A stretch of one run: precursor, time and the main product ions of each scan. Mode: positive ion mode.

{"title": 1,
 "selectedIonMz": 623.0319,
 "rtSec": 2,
 "peaks": {"291.9401": 9, "331.9537": 10, "393.9697": 18, "455.9868": 21, "475.9925": 11, "477.9895": 19, "540.0059": 66, "541.0117": 16, "558.0169": 30, "623.0329": 100}}

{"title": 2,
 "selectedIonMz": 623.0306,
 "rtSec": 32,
 "peaks": {"393.9688": 13, "413.9735": 20, "415.9788": 16, "455.9893": 17, "475.9940": 17, "477.9922": 38, "540.0090": 89, "541.0119": 14, "558.0165": 25, "623.0328": 100}}

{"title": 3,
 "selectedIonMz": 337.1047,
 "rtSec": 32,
 "peaks": {"101.9502": 69, "119.9603": 34, "134.9562": 99, "152.9656": 39, "178.9477": 29, "179.9650": 100, "196.9563": 30, "197.9733": 84, "199.9745": 10, "215.9860": 61}}

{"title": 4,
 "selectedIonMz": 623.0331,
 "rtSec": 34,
 "peaks": {"331.9523": 9, "393.9733": 14, "415.9756": 9, "455.9866": 15, "475.9935": 19, "477.9894": 35, "540.0046": 81, "541.0109": 12, "558.0144": 34, "623.0322": 100}}

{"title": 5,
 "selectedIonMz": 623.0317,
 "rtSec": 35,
 "peaks": {"393.9691": 15, "413.9793": 5, "455.9873": 11, "457.9853": 6, "475.9924": 14, "477.9924": 27, "540.0074": 78, "558.0195": 19, "559.0125": 8, "623.0300": 100}}

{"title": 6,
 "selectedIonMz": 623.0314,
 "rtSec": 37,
 "peaks": {"351.9571": 11, "393.9708": 15, "413.9809": 13, "415.9749": 16, "475.9969": 17, "477.9906": 27, "540.0078": 84, "541.0063": 15, "558.0144": 33, "623.0326": 100}}

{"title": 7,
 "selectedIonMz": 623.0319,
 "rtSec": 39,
 "peaks": {"353.9581": 10, "393.9708": 14, "413.9780": 16, "455.9825": 19, "475.9937": 28, "477.9891": 30, "540.0070": 80, "541.0071": 10, "558.0193": 30, "623.0316": 100}}

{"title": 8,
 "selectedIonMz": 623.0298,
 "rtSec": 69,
 "peaks": {"393.9755": 15, "413.9769": 16, "415.9790": 15, "455.9855": 19, "475.9942": 17, "477.9911": 27, "540.0054": 100, "541.0066": 9, "558.0168": 30, "623.0322": 95}}

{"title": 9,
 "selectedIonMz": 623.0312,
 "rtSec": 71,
 "peaks": {"393.9687": 25, "413.9734": 9, "415.9747": 14, "455.9870": 23, "475.9931": 18, "477.9859": 40, "540.0069": 81, "541.0102": 8, "558.0136": 38, "623.0312": 100}}

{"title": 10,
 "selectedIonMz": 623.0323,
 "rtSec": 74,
 "peaks": {"351.9591": 7, "393.9715": 13, "415.9726": 15, "455.9841": 18, "475.9956": 23, "477.9917": 30, "540.0060": 78, "541.0082": 15, "558.0131": 29, "623.0311": 100}}

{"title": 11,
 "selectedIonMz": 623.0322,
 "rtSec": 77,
 "peaks": {"331.9570": 10, "393.9663": 18, "415.9731": 15, "455.9832": 16, "475.9904": 22, "477.9891": 48, "540.0064": 95, "541.0079": 15, "558.0143": 33, "623.0326": 100}}

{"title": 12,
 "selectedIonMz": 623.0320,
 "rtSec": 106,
 "peaks": {"331.9530": 11, "393.9749": 16, "413.9730": 12, "455.9860": 22, "475.9980": 23, "477.9887": 32, "540.0043": 80, "541.0118": 14, "558.0187": 39, "623.0323": 100}}

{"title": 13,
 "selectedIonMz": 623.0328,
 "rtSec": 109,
 "peaks": {"351.9615": 10, "393.9717": 15, "413.9760": 10, "455.9866": 18, "475.9955": 24, "477.9888": 38, "540.0048": 85, "541.0099": 10, "558.0172": 27, "623.0292": 100}}

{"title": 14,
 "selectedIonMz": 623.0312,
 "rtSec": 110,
 "peaks": {"329.9561": 9, "331.9558": 13, "393.9677": 16, "413.9749": 13, "475.9908": 14, "477.9873": 33, "540.0052": 90, "541.0104": 12, "558.0137": 28, "623.0327": 100}}

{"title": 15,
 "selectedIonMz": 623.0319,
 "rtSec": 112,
 "peaks": {"351.9648": 12, "393.9720": 16, "415.9757": 17, "455.9894": 10, "475.9945": 15, "477.9899": 26, "540.0048": 97, "541.0101": 15, "558.0168": 38, "623.0316": 100}}

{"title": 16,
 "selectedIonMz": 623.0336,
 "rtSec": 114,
 "peaks": {"351.9628": 12, "393.9726": 16, "413.9796": 9, "415.9714": 12, "455.9857": 16, "475.9936": 20, "477.9886": 35, "540.0074": 89, "558.0183": 27, "623.0309": 100}}

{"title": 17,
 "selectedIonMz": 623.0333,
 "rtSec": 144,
 "peaks": {"331.9539": 11, "393.9694": 18, "415.9730": 18, "455.9861": 19, "475.9975": 17, "477.9884": 31, "540.0053": 84, "541.0101": 10, "558.0148": 30, "623.0316": 100}}

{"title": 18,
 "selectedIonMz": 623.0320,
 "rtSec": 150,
 "peaks": {"331.9546": 13, "351.9584": 15, "393.9685": 20, "455.9907": 17, "475.9925": 18, "477.9893": 33, "540.0034": 100, "541.0131": 16, "558.0134": 34, "623.0311": 100}}

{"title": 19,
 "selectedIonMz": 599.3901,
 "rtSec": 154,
 "peaks": {"123.1167": 10, "159.0656": 10, "184.1699": 67, "216.1232": 84, "285.1788": 11, "298.1998": 29, "302.1962": 7, "385.2713": 21, "386.2776": 9, "599.3892": 100}}

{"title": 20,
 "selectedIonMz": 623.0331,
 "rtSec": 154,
 "peaks": {"393.9707": 22, "413.9741": 14, "415.9722": 10, "455.9835": 19, "475.9957": 26, "477.9873": 39, "540.0065": 76, "541.0081": 14, "558.0137": 28, "623.0317": 100}}

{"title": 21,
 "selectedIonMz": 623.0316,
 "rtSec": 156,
 "peaks": {"351.9648": 7, "393.9707": 13, "413.9812": 9, "415.9751": 9, "455.9915": 8, "475.9916": 17, "477.9872": 36, "540.0067": 77, "558.0176": 26, "623.0335": 100}}

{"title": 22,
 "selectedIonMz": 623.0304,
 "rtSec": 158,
 "peaks": {"331.9531": 9, "393.9731": 16, "415.9688": 11, "455.9816": 13, "475.9930": 24, "477.9905": 33, "540.0048": 89, "541.0068": 12, "558.0198": 34, "623.0323": 100}}

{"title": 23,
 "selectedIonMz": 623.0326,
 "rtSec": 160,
 "peaks": {"351.9591": 7, "393.9690": 11, "413.9771": 12, "415.9704": 13, "455.9883": 20, "475.9924": 17, "477.9895": 25, "540.0052": 80, "558.0176": 19, "623.0298": 100}}

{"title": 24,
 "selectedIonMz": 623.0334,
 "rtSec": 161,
 "peaks": {"331.9531": 11, "393.9695": 12, "415.9739": 10, "455.9867": 19, "475.9940": 14, "477.9928": 27, "540.0069": 85, "541.0055": 14, "558.0121": 17, "623.0342": 100}}

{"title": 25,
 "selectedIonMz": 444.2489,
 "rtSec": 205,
 "peaks": {"177.0667": 62, "203.0455": 78, "204.0509": 10, "220.0714": 28, "391.2028": 17, "401.2462": 41, "409.2147": 18, "427.2246": 100, "428.2293": 27, "444.2499": 88}}

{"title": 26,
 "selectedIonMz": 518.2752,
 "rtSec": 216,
 "peaks": {"166.0500": 8, "178.0503": 100, "179.0533": 8, "189.1627": 18, "207.1719": 7, "230.0810": 13, "366.2064": 9, "384.2167": 60, "385.2215": 20, "518.2753": 67}}

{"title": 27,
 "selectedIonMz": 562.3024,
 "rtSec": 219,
 "peaks": {"133.1008": 47, "187.1495": 25, "189.1636": 25, "193.0489": 37, "195.0649": 57, "349.1798": 39, "381.2076": 84, "382.2112": 24, "399.2180": 100, "400.2196": 25}}

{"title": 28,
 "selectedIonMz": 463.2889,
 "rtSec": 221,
 "peaks": {"178.0498": 8, "187.1482": 7, "193.0498": 12, "195.0659": 10, "386.2334": 100, "387.2368": 45, "388.2398": 8, "417.2280": 19, "460.2704": 34, "461.2733": 17}}

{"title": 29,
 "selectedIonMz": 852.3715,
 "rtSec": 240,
 "peaks": {"387.0996": 60, "387.2180": 9, "388.1033": 15, "389.0973": 21, "446.2899": 4, "448.1527": 100, "449.1565": 26, "450.1509": 34, "451.1544": 7}}

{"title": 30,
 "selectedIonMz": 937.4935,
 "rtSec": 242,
 "peaks": {"371.2207": 17, "387.1007": 11, "387.2184": 32, "428.2449": 32, "429.2369": 31, "448.1563": 16, "452.2374": 17, "488.2659": 100, "489.2683": 50, "490.2716": 14}}

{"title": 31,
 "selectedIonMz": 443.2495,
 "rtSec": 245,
 "peaks": {"178.0499": 38, "192.0657": 75, "193.0714": 15, "230.0814": 31, "244.0970": 11, "380.2229": 9, "382.2382": 100, "383.2419": 24, "384.2183": 17, "398.2333": 25}}

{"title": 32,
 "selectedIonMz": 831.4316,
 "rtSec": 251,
 "peaks": {"429.2281": 100, "430.2569": 58, "431.2617": 15}}

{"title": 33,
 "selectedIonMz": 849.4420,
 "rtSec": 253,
 "peaks": {"179.0341": 10, "187.1483": 10, "367.1913": 32, "368.1940": 9, "369.2049": 5, "385.2017": 15, "403.2126": 39, "404.2162": 10, "429.2281": 100, "430.2314": 29}}

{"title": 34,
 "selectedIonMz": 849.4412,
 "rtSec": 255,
 "peaks": {"179.0343": 11, "187.1483": 11, "367.1913": 38, "368.1945": 9, "385.2018": 12, "403.2121": 25, "404.2152": 7, "429.2281": 100, "430.2314": 29, "431.2338": 5}}

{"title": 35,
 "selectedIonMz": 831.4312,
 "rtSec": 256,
 "peaks": {"163.0385": 4, "369.2067": 12, "386.2331": 6, "387.2177": 5, "429.2278": 100, "430.2312": 30, "431.2351": 4}}

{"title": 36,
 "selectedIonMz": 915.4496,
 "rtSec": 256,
 "peaks": {"417.2270": 5, "429.2282": 9, "466.2121": 4, "469.2202": 100, "470.2238": 27, "471.2336": 19}}

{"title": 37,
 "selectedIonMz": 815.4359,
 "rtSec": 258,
 "peaks": {"163.0392": 10, "369.2067": 35, "370.2102": 9, "371.2225": 100, "372.2260": 21, "429.2281": 37, "430.2315": 11}}

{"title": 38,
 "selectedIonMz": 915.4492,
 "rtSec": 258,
 "peaks": {"417.2281": 12, "429.2285": 31, "430.2318": 8, "454.2598": 31, "455.2632": 8, "469.2204": 100, "470.2235": 26, "471.2368": 77, "472.2699": 91, "473.2738": 21}}

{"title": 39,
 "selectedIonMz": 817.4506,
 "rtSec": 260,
 "peaks": {"163.0395": 6, "369.2065": 15, "370.2110": 6, "371.2223": 100, "372.2255": 26, "373.2289": 4, "411.2150": 8, "427.2082": 5, "429.2272": 13}}

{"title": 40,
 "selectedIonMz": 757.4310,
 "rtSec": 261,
 "peaks": {"163.0393": 7, "369.2073": 29, "370.2104": 7, "371.2230": 100, "372.2264": 23}}

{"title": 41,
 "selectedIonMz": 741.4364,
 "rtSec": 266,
 "peaks": {"163.0392": 11, "353.2119": 7, "371.2228": 100, "372.2260": 25}}

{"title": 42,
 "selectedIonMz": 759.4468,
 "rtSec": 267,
 "peaks": {"163.0390": 11, "353.2119": 5, "371.2226": 100, "372.2258": 24}}

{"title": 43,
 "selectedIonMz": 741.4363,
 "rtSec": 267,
 "peaks": {"163.0391": 14, "353.2116": 7, "371.2227": 100, "372.2263": 23}}

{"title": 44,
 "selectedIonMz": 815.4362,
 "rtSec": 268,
 "peaks": {"163.0391": 13, "181.0501": 9, "191.1795": 5, "353.2120": 23, "354.2151": 5, "367.1913": 4, "371.2228": 100, "372.2263": 26}}

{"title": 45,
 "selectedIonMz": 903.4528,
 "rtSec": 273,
 "peaks": {"163.0390": 5, "179.0346": 11, "187.1485": 6, "399.2176": 6, "413.2339": 9, "459.2393": 100, "460.2419": 29, "461.2437": 5, "471.2386": 51, "472.2423": 22}}

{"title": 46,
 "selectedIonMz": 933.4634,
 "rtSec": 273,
 "peaks": {"187.1486": 9, "367.1914": 25, "368.1951": 6, "369.2058": 5, "385.2022": 18, "427.2129": 14, "445.2234": 8, "471.2390": 100, "472.2424": 28, "473.2451": 5}}

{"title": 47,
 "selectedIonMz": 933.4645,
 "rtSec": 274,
 "peaks": {"187.1483": 12, "351.1966": 10, "367.1912": 34, "368.1949": 9, "369.2059": 8, "385.2018": 14, "427.2124": 13, "459.2381": 10, "471.2385": 100, "472.2418": 29}}

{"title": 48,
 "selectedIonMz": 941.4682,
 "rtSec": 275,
 "peaks": {"163.0392": 7, "187.1481": 5, "351.1967": 10, "369.2074": 5, "459.2386": 18, "471.2387": 100, "472.2420": 27, "473.2447": 5}}

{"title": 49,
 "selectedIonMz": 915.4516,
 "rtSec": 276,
 "peaks": {"163.0392": 9, "179.0335": 5, "187.1480": 9, "189.1636": 6, "351.1957": 15, "369.2065": 8, "459.2384": 32, "460.2411": 8, "471.2383": 100, "472.2416": 28}}

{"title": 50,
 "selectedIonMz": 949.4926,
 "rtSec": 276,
 "peaks": {"179.0342": 11, "367.1909": 6, "399.2175": 6, "459.2383": 100, "460.2418": 29, "461.2446": 5}}

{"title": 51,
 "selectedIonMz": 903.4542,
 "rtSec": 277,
 "peaks": {"369.2065": 18, "399.2172": 23, "413.2324": 100, "414.2377": 28, "459.2382": 65, "460.2418": 18, "471.2383": 34, "472.2417": 22, "513.2455": 57, "514.2504": 42}}

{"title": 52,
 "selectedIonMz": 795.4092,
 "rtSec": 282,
 "peaks": {"163.0394": 6, "353.2127": 6, "369.2074": 10, "409.2001": 100, "410.2035": 26, "411.2083": 5, "413.2337": 73, "414.2373": 10}}

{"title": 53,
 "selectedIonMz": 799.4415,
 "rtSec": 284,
 "peaks": {"163.0391": 12, "353.2118": 10, "383.2225": 5, "413.2329": 100, "414.2365": 28, "415.2387": 4}}

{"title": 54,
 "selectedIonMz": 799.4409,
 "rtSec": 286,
 "peaks": {"163.0390": 12, "353.2117": 10, "369.2071": 10, "413.2332": 100, "414.2367": 28, "415.2398": 4}}

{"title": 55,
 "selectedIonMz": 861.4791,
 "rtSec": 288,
 "peaks": {"163.0392": 6, "181.0500": 16, "191.1799": 4, "353.2122": 24, "354.2153": 6, "371.2229": 12, "413.2336": 100, "414.2370": 29, "415.2399": 5}}

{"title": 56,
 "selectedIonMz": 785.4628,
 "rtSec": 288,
 "peaks": {"163.0392": 12, "353.2110": 9, "413.2332": 100, "414.2369": 26}}

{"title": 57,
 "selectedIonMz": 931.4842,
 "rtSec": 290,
 "peaks": {"179.0341": 12, "187.1484": 7, "367.1917": 15, "385.2020": 5, "399.2172": 4, "413.2331": 9, "501.2497": 100, "502.2530": 31, "503.2557": 6}}

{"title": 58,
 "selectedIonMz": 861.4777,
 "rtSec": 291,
 "peaks": {"181.0507": 16, "353.2132": 30, "367.1908": 32, "368.1967": 15, "369.2064": 21, "371.2208": 37, "372.2271": 20, "385.2015": 17, "413.2342": 100, "414.2368": 20}}

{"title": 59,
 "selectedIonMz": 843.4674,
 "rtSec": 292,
 "peaks": {"163.0392": 14, "165.0554": 14, "191.1800": 6, "353.2131": 14, "367.1928": 18, "385.2028": 9, "413.2334": 100, "414.2372": 30, "415.2425": 6, "501.2468": 8}}

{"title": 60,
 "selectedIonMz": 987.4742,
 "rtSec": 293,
 "peaks": {"179.0342": 11, "187.1482": 8, "367.1914": 12, "500.3013": 10, "501.2489": 100, "502.2529": 31, "503.2556": 6}}

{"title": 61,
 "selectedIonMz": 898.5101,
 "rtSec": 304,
 "peaks": {"179.0338": 8, "189.1639": 9, "193.0501": 9, "369.2068": 9, "383.2228": 22, "384.2251": 6, "443.2435": 100, "444.2473": 30, "445.2487": 5}}

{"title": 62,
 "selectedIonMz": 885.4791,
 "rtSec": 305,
 "peaks": {"179.0344": 8, "189.1646": 7, "193.0500": 9, "369.2068": 5, "383.2227": 24, "384.2261": 6, "443.2440": 100, "444.2475": 28, "445.2499": 4}}

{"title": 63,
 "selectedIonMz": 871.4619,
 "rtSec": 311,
 "peaks": {"179.0338": 7, "189.1639": 6, "193.0501": 8, "369.2065": 5, "383.2221": 22, "384.2259": 6, "443.2434": 100, "444.2469": 28, "445.2502": 4, "497.2502": 6}}

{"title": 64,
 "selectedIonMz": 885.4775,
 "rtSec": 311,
 "peaks": {"179.0341": 10, "189.1637": 10, "193.0502": 12, "369.2071": 5, "383.2219": 29, "384.2256": 8, "443.2437": 100, "444.2467": 30, "445.2492": 5, "497.2510": 11}}

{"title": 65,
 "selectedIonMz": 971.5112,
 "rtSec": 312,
 "peaks": {"443.2430": 12, "444.2463": 10, "497.2514": 100, "498.2543": 27, "499.2581": 5}}

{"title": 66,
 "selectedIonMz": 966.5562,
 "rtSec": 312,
 "peaks": {"443.2431": 100, "444.2470": 27, "445.2491": 5, "497.2512": 53, "498.2540": 6}}

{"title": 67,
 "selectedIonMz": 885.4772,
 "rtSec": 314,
 "peaks": {"369.2092": 28, "371.2220": 51, "383.2218": 31, "443.2442": 96, "444.2478": 31, "497.2522": 73, "498.2545": 30, "855.4323": 100, "856.4371": 44, "865.4969": 27}}

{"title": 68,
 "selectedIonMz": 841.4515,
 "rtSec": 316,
 "peaks": {"369.2080": 24, "513.2288": 36, "573.2496": 23, "703.3985": 26, "763.4211": 45, "764.4225": 21, "823.4413": 100, "824.4451": 61, "839.4365": 36, "841.4524": 72}}

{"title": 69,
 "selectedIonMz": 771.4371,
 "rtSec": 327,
 "peaks": {"179.0342": 8, "189.1643": 7, "369.2078": 11, "371.2212": 8, "387.2187": 6, "401.2326": 100, "402.2368": 26, "739.4205": 58, "740.4231": 27, "741.4265": 7}}

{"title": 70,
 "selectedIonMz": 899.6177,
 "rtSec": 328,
 "peaks": {"280.2274": 20, "367.1906": 20, "369.2072": 32, "408.2860": 100, "409.2897": 25, "426.2969": 32, "539.3814": 65, "540.3848": 20, "624.4335": 48, "625.4378": 19}}

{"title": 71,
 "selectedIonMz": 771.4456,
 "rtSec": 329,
 "peaks": {"179.0336": 7, "189.1649": 6, "369.2071": 11, "383.2214": 5, "401.2330": 100, "402.2375": 25, "513.2288": 5, "739.4215": 53, "740.4250": 27, "741.4267": 6}}

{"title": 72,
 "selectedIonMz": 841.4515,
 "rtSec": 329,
 "peaks": {"369.2072": 21, "513.2276": 53, "573.2482": 39, "703.3990": 27, "763.4198": 51, "764.4237": 25, "823.4424": 100, "824.4446": 60, "839.4362": 78, "841.4486": 26}}

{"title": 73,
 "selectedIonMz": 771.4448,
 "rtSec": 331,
 "peaks": {"179.0350": 6, "189.1640": 6, "353.2120": 12, "369.2062": 21, "371.2214": 7, "387.2167": 11, "401.2330": 100, "402.2353": 25, "739.4210": 25, "740.4236": 12}}

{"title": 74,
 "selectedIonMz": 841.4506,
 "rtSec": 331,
 "peaks": {"353.2121": 18, "369.2064": 68, "370.2113": 20, "371.2208": 24, "413.2335": 22, "513.2271": 18, "823.4423": 23, "824.4468": 15, "839.4359": 100, "841.4449": 27}}

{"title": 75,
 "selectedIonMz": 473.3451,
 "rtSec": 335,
 "peaks": {"145.1015": 6, "163.0385": 85, "164.0423": 9, "165.0505": 7, "187.1487": 21, "189.1625": 9, "351.1992": 9, "369.2077": 13, "471.2376": 17, "473.3463": 100}}

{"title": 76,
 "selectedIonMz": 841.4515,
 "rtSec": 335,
 "peaks": {"121.1003": 6, "189.1636": 8, "191.1792": 7, "369.2064": 100, "370.2102": 25, "371.2186": 9, "413.2331": 18, "429.2272": 7, "823.4410": 9, "839.4345": 13}}

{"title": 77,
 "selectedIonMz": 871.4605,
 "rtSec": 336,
 "peaks": {"367.1910": 13, "369.2068": 14, "401.2314": 71, "402.2342": 20, "429.2277": 16, "501.2459": 18, "839.4366": 100, "840.4390": 64, "841.4425": 20, "869.4414": 28}}

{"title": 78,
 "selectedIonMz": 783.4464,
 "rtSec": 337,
 "peaks": {"163.0390": 25, "165.0544": 5, "297.0772": 5, "355.2276": 100, "356.2310": 24, "371.2213": 8, "413.2328": 11, "487.2486": 11, "781.4310": 25, "783.4454": 11}}

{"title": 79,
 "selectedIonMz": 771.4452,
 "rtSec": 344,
 "peaks": {"189.1640": 4, "353.2116": 4, "369.2061": 5, "371.2234": 10, "401.2326": 11, "513.2267": 8, "739.4205": 100, "740.4241": 50, "741.4300": 13}}

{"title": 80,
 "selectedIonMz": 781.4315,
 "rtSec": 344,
 "peaks": {"184.0740": 12, "323.0565": 11, "353.2112": 15, "369.2047": 9, "371.2222": 67, "372.2285": 12, "513.2302": 16, "531.2371": 9, "721.4129": 10, "781.4315": 100}}

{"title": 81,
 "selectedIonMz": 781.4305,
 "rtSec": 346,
 "peaks": {"163.0396": 10, "184.0741": 11, "353.2100": 8, "369.2066": 8, "371.2224": 100, "372.2256": 15, "513.2280": 15, "531.2374": 7, "721.4146": 8, "781.4319": 66}}

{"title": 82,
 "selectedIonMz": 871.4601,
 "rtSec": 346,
 "peaks": {"353.2112": 53, "367.1924": 31, "369.2065": 29, "383.2223": 54, "401.2327": 100, "429.2258": 28, "443.2405": 38, "501.2505": 71, "839.4392": 65, "869.4398": 60}}

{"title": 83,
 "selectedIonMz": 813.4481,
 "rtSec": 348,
 "peaks": {"179.0341": 19, "189.1642": 14, "369.2068": 44, "401.2329": 100, "402.2373": 26, "443.2446": 22, "781.4310": 98, "782.4369": 51, "811.4399": 77, "813.4435": 14}}

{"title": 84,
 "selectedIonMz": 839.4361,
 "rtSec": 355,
 "peaks": {"189.1636": 32, "191.1791": 42, "323.0546": 52, "353.2116": 22, "369.2062": 100, "383.2222": 89, "413.2319": 45, "511.2144": 33, "529.2216": 23, "839.4335": 55}}

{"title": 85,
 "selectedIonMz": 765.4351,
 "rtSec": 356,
 "peaks": {"163.0390": 10, "193.0493": 10, "233.0807": 6, "269.1172": 5, "283.1332": 10, "295.1331": 8, "351.1956": 36, "352.1986": 9, "383.2218": 100, "384.2254": 27}}

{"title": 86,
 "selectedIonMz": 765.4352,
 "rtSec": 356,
 "peaks": {"163.0387": 14, "193.0496": 11, "231.1020": 8, "233.0807": 7, "283.1336": 11, "295.1332": 11, "351.1954": 39, "352.2001": 10, "383.2219": 100, "384.2259": 25}}

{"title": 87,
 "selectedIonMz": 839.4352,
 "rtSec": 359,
 "peaks": {"189.1633": 15, "367.1895": 23, "369.2071": 100, "370.2101": 20, "383.2215": 42, "413.2324": 17, "513.2268": 11, "529.2209": 11, "823.4382": 12, "839.4351": 29}}

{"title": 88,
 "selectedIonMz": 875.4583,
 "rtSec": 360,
 "peaks": {"163.0389": 7, "351.1968": 5, "369.2067": 14, "429.2282": 100, "430.2315": 27, "431.2342": 5}}

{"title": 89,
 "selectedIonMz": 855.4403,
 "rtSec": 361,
 "peaks": {"179.0338": 14, "189.1636": 16, "367.1900": 19, "369.2066": 69, "385.2008": 22, "429.2285": 50, "443.2430": 21, "823.4420": 19, "852.4389": 16, "853.4501": 100}}

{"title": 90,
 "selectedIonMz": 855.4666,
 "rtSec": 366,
 "peaks": {"163.0390": 10, "181.0500": 17, "189.1630": 12, "353.2127": 29, "369.2057": 11, "371.2224": 11, "383.2220": 23, "443.2440": 100, "444.2462": 27, "853.4493": 13}}

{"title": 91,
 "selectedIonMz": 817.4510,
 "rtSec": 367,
 "peaks": {"163.0391": 16, "181.0496": 52, "189.1637": 8, "191.1795": 13, "353.2116": 26, "354.2152": 7, "369.2067": 13, "371.2221": 100, "372.2257": 26, "389.2326": 19}}

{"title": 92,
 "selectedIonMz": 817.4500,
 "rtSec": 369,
 "peaks": {"181.0492": 18, "189.1644": 13, "191.1787": 12, "207.0656": 9, "353.2109": 9, "369.2065": 100, "370.2095": 27, "371.2207": 27, "387.2160": 17, "547.1146": 10}}

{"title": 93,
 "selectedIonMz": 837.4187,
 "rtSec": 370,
 "peaks": {"163.0386": 10, "353.2153": 6, "367.1895": 6, "369.2076": 9, "409.1968": 7, "413.2315": 37, "414.2364": 6, "471.2381": 5, "777.3984": 10, "837.4186": 100}}

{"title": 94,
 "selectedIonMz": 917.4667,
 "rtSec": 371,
 "peaks": {"163.0388": 12, "187.1487": 10, "351.1960": 18, "367.1908": 9, "369.2061": 25, "370.2104": 8, "385.2017": 8, "471.2385": 100, "472.2405": 27, "473.2439": 5}}

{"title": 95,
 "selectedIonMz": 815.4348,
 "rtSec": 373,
 "peaks": {"179.0338": 9, "189.1630": 13, "191.1793": 9, "353.2128": 9, "369.2060": 100, "370.2090": 19, "371.2194": 10, "387.2180": 12, "429.2278": 8, "547.1160": 16}}

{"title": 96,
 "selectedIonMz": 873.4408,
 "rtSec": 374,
 "peaks": {"163.0395": 18, "187.1460": 25, "189.1640": 22, "351.1954": 37, "367.1900": 62, "368.1967": 17, "369.2069": 41, "385.2000": 43, "471.2370": 100, "472.2406": 34}}

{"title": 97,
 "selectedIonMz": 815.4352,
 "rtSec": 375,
 "peaks": {"179.0341": 10, "189.1641": 10, "191.1785": 12, "207.0632": 8, "369.2066": 100, "370.2097": 25, "385.2021": 9, "387.2161": 18, "429.2260": 9, "781.4297": 9}}

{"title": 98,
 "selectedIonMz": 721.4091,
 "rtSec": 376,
 "peaks": {"137.0577": 11, "181.0856": 10, "197.0771": 6, "209.0766": 8, "253.1049": 6, "255.1215": 6, "329.1572": 7, "513.2298": 10, "719.3752": 6, "721.4111": 100}}

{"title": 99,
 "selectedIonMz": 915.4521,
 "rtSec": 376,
 "peaks": {"123.0394": 19, "187.1489": 49, "353.1994": 14, "367.1929": 100, "368.1928": 51, "369.2072": 55, "370.2105": 14, "385.1989": 63, "471.2333": 30, "487.2316": 34}}

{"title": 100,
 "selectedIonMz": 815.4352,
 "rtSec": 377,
 "peaks": {"121.1008": 6, "179.0341": 11, "189.1641": 13, "190.1704": 7, "191.1790": 8, "207.0653": 10, "273.1119": 8, "369.2062": 100, "370.2099": 26, "387.2177": 19}}

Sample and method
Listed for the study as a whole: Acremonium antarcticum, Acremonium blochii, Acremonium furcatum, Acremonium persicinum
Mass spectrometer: impact HD
Preparation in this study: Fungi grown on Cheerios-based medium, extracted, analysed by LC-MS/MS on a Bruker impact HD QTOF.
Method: LC-MS/MS, Bruker impact HD
Medium: Cheerios-based medium
Study: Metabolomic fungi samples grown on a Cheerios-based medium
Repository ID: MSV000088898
